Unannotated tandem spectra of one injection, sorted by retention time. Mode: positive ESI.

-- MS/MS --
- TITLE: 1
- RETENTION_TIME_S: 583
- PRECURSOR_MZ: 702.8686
#Product m/z, Abundance
158.9241, 3
158.9645, 21
184.0731, 42
200.9536, 6
226.8828, 5
226.9504, 100
227.9496, 6
228.9617, 4
294.9391, 6
319.2590, 3
362.9312, 11
494.2917, 6
495.2889, 11
496.2826, 4

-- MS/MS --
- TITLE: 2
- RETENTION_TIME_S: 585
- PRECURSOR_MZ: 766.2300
#Product m/z, Abundance
158.9655, 21
184.0409, 8
184.0705, 10
200.9420, 8
216.8872, 6
216.9234, 6
218.9216, 6
226.9503, 100
270.9689, 8
286.8930, 8
327.2126, 6
362.9164, 7
430.9095, 7
494.1953, 6
494.2754, 70
495.2539, 16
495.2910, 26
630.2444, 16

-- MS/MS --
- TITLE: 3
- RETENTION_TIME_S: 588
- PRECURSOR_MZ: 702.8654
#Product m/z, Abundance
158.9631, 34
184.0716, 33
200.9536, 7
216.9228, 4
226.9503, 100
227.9601, 3
228.9410, 4
235.1929, 3
294.9423, 4
362.9226, 10
430.9067, 7
495.2912, 8
631.2661, 3

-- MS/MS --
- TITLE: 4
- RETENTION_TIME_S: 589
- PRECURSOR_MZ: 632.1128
#Product m/z, Abundance
158.9642, 57
175.0372, 7
216.9215, 8
226.9509, 100
294.9407, 6
362.8990, 4
494.1460, 5
494.1825, 12
494.2820, 88
495.1573, 5
495.2848, 27
496.2439, 5
496.2804, 7
598.5709, 6
599.5696, 5
630.5253, 5
630.5851, 7
632.1119, 6

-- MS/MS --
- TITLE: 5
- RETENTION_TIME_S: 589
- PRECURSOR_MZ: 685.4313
#Product m/z, Abundance
494.2863, 1
685.4324, 100

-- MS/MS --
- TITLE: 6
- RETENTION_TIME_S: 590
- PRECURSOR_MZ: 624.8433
#Product m/z, Abundance
158.9662, 29
200.9557, 6
216.9217, 17
218.9210, 8
226.9511, 30
329.9481, 6
352.9371, 4
413.9241, 4
416.9568, 4
457.9791, 4
475.9898, 14
492.2542, 4
494.2879, 11
540.0176, 18
558.0076, 6
622.0269, 100
622.8457, 3
623.0258, 12

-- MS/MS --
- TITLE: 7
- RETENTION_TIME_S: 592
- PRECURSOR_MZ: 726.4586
#Product m/z, Abundance
685.4324, 100
686.4355, 45
687.4402, 10

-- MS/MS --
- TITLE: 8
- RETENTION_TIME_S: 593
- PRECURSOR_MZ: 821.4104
#Product m/z, Abundance
157.0869, 4
158.9598, 4
200.9533, 3
216.9220, 6
226.9532, 15
265.2526, 4
327.2206, 6
329.2307, 6
494.2643, 6
620.2193, 4
621.2251, 4
685.2925, 6
685.4297, 100
686.3536, 7
686.4249, 42
687.3815, 4
687.4233, 12
818.5630, 3

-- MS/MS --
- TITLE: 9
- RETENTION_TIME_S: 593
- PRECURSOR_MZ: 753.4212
#Product m/z, Abundance
109.0481, 4
158.9623, 7
216.9169, 11
226.9502, 18
294.9387, 4
327.2267, 14
329.2182, 7
329.2410, 7
352.9103, 6
494.2856, 15
495.2928, 6
615.4921, 14
616.4970, 4
633.4917, 5
685.2872, 6
685.4313, 100
686.4272, 39
687.4506, 8

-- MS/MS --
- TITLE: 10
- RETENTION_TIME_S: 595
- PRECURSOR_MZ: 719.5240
#Product m/z, Abundance
110.0996, 4
158.9629, 3
226.9541, 11
243.9282, 4
244.9763, 8
301.2077, 6
305.2409, 7
319.1863, 9
319.2560, 100
320.2582, 26
321.2682, 7
362.9113, 3
437.2635, 11
494.2918, 4
495.2556, 5
589.5388, 4
717.5082, 4
717.5997, 4

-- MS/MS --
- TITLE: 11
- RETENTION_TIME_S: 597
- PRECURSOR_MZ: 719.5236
#Product m/z, Abundance
140.9945, 7
158.9608, 6
200.9505, 4
216.9149, 4
218.9208, 4
226.9492, 13
244.9744, 7
263.2242, 3
301.2117, 5
305.2475, 5
312.9821, 4
319.2590, 100
320.2574, 23
362.9178, 4
376.2888, 3
437.2692, 6
607.3964, 5
719.5203, 5

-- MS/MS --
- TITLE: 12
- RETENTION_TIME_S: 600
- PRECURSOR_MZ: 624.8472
#Product m/z, Abundance
158.9640, 15
200.9524, 5
216.9212, 22
218.9213, 10
226.9543, 47
393.9401, 4
413.9758, 6
475.9926, 9
477.9863, 10
494.2981, 5
495.2781, 5
495.9926, 7
540.0117, 24
558.0060, 5
621.8908, 5
622.0343, 100
622.9802, 6
623.0344, 20

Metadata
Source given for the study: animalia
Acquired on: maXis
Preparation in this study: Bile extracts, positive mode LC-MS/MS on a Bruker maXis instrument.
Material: bile
Method: positive mode LC-MS/MS, maXis
Dataset: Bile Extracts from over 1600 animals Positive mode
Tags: Bile Acids, Animals, Bile Salts
